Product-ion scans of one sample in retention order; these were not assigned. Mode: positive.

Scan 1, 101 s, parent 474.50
{80.947, 45}
{160.035, 57}
{162.050, 77}
{191.041, 57}
{198.863, 41}
{216.924, 100}
{226.952, 51}
{256.821, 52}
{280.960, 40}
{338.924, 49}

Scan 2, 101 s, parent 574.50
{160.035, 68}
{162.051, 74}
{191.041, 100}
{216.925, 69}
{219.076, 45}
{226.952, 52}
{254.824, 54}
{256.822, 81}
{338.921, 90}
{342.064, 42}

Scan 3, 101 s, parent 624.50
{162.051, 60}
{191.041, 96}
{203.055, 86}
{216.923, 100}
{254.826, 59}
{256.822, 88}
{258.820, 63}
{338.924, 87}
{355.068, 62}
{432.695, 61}

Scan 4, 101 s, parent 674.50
{160.036, 41}
{162.051, 48}
{191.041, 69}
{203.054, 100}
{216.925, 69}
{254.825, 48}
{256.823, 59}
{372.741, 37}
{432.697, 38}
{488.660, 38}

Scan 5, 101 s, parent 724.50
{162.051, 15}
{191.041, 28}
{203.054, 100}
{216.923, 27}
{219.028, 31}
{383.122, 24}
{430.702, 15}
{478.768, 17}
{514.790, 21}
{550.611, 23}

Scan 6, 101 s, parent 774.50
{203.053, 100}
{488.658, 50}
{490.650, 54}
{546.617, 47}
{548.611, 72}
{606.571, 67}
{608.563, 63}
{662.531, 50}
{664.529, 55}
{666.523, 55}

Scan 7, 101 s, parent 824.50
{191.042, 32}
{203.054, 100}
{219.030, 38}
{662.538, 37}
{664.533, 50}
{666.526, 51}
{780.451, 41}
{782.453, 60}
{784.451, 37}
{810.441, 34}

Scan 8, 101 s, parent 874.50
{203.054, 100}
{219.026, 39}
{383.114, 35}
{682.498, 34}
{780.438, 39}
{782.437, 70}
{784.438, 32}
{796.435, 37}
{800.417, 32}
{859.543, 33}

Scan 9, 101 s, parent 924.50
{203.054, 100}
{219.027, 41}
{383.115, 65}
{782.436, 50}
{902.576, 39}
{903.643, 41}
{903.777, 39}
{908.603, 52}
{912.630, 43}
{914.619, 55}

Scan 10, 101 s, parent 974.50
{203.052, 57}
{778.448, 59}
{780.441, 85}
{782.441, 92}
{784.439, 100}
{786.429, 52}
{796.421, 61}
{800.405, 49}
{955.640, 45}
{958.327, 48}

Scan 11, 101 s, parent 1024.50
{778.453, 50}
{780.448, 91}
{782.443, 100}
{784.445, 85}
{786.442, 48}
{796.421, 67}
{798.417, 64}
{800.421, 56}
{1001.651, 48}
{1003.628, 32}

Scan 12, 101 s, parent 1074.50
{203.054, 100}
{219.028, 62}
{780.455, 82}
{782.450, 57}
{784.439, 61}
{800.415, 60}
{890.555, 55}
{984.521, 49}
{1036.464, 57}
{1050.623, 49}

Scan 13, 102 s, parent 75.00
{55.055, 12}
{56.049, 3}
{57.057, 3}
{58.066, 23}
{59.061, 58}
{59.862, 3}
{60.044, 100}
{61.041, 27}
{70.065, 13}
{72.081, 5}

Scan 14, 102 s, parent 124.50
{55.055, 18}
{56.050, 17}
{58.065, 95}
{59.072, 39}
{60.044, 25}
{70.065, 100}
{72.080, 39}
{84.081, 63}
{114.065, 20}
{118.085, 92}

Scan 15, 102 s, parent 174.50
{59.066, 24}
{60.080, 23}
{70.065, 59}
{80.947, 28}
{85.028, 31}
{103.038, 37}
{118.086, 100}
{157.096, 22}
{162.112, 99}
{166.084, 21}

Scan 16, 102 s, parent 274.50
{80.948, 76}
{82.945, 27}
{90.977, 14}
{144.103, 25}
{149.024, 61}
{150.020, 12}
{154.970, 17}
{160.036, 35}
{162.051, 49}
{203.054, 100}

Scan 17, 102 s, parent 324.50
{80.948, 44}
{82.945, 15}
{154.969, 18}
{160.036, 23}
{162.051, 36}
{191.040, 28}
{203.053, 100}
{204.057, 15}
{216.923, 28}
{280.962, 18}

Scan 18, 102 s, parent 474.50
{80.948, 44}
{160.036, 51}
{162.051, 67}
{191.042, 58}
{196.867, 44}
{216.923, 100}
{226.953, 50}
{254.826, 41}
{256.822, 57}
{338.922, 50}

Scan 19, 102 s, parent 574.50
{160.035, 53}
{162.050, 79}
{191.040, 94}
{203.053, 64}
{216.923, 100}
{226.951, 54}
{254.825, 67}
{256.821, 86}
{258.819, 58}
{338.921, 75}

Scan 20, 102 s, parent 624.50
{160.036, 70}
{162.050, 66}
{191.041, 98}
{203.053, 77}
{216.923, 87}
{254.824, 83}
{256.820, 100}
{338.922, 77}
{355.067, 71}
{610.185, 69}

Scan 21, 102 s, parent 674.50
{162.049, 51}
{191.039, 61}
{196.864, 37}
{203.053, 100}
{216.921, 74}
{226.951, 37}
{254.823, 46}
{256.820, 57}
{488.663, 37}
{490.656, 61}

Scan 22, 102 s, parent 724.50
{162.050, 29}
{191.040, 44}
{203.053, 100}
{216.923, 57}
{219.028, 48}
{256.823, 28}
{548.612, 29}
{586.742, 31}
{602.717, 37}
{712.673, 47}

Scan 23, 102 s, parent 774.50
{203.055, 100}
{219.029, 32}
{490.651, 42}
{546.613, 40}
{548.612, 39}
{550.614, 34}
{606.574, 42}
{608.572, 36}
{664.540, 41}
{666.526, 36}

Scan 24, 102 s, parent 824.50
{203.053, 100}
{219.026, 39}
{664.528, 52}
{666.529, 41}
{668.526, 38}
{722.478, 34}
{726.479, 37}
{780.439, 41}
{782.454, 42}
{802.414, 40}

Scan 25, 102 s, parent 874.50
{191.040, 52}
{203.052, 100}
{383.119, 55}
{780.447, 79}
{782.441, 90}
{784.457, 52}
{798.414, 73}
{859.555, 50}
{862.557, 51}
{869.558, 52}

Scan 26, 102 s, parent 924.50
{203.052, 100}
{219.024, 37}
{383.115, 45}
{782.439, 36}
{784.446, 42}
{796.426, 58}
{798.430, 54}
{800.421, 43}
{908.622, 38}
{911.620, 42}

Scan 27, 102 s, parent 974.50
{203.051, 57}
{780.450, 71}
{782.440, 100}
{784.437, 81}
{786.443, 45}
{796.423, 70}
{798.416, 49}
{800.412, 45}
{802.413, 54}
{956.321, 47}

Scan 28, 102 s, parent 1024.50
{203.052, 43}
{778.451, 39}
{780.445, 96}
{782.443, 100}
{784.436, 85}
{786.430, 43}
{798.419, 59}
{800.412, 77}
{1004.649, 41}
{1016.261, 47}

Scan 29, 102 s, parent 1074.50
{203.051, 100}
{780.449, 75}
{782.458, 72}
{784.437, 84}
{790.503, 67}
{859.547, 63}
{1040.413, 74}
{1041.718, 70}
{1053.449, 86}
{1056.370, 73}

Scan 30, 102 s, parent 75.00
{55.054, 3}
{56.050, 5}
{57.057, 5}
{58.065, 14}
{59.060, 49}
{59.861, 3}
{60.044, 100}
{61.040, 17}
{70.065, 11}
{72.082, 2}

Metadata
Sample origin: Homo sapiens
Mass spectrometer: TripleTOF 5600+
Method: SWATH positive mode
Clinical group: NASH with hepatocellular carcinoma
Material: serum
Data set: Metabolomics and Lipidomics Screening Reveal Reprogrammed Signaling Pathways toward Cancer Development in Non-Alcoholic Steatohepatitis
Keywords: NASH, HCC, Cancer, Metabolomics
Accession: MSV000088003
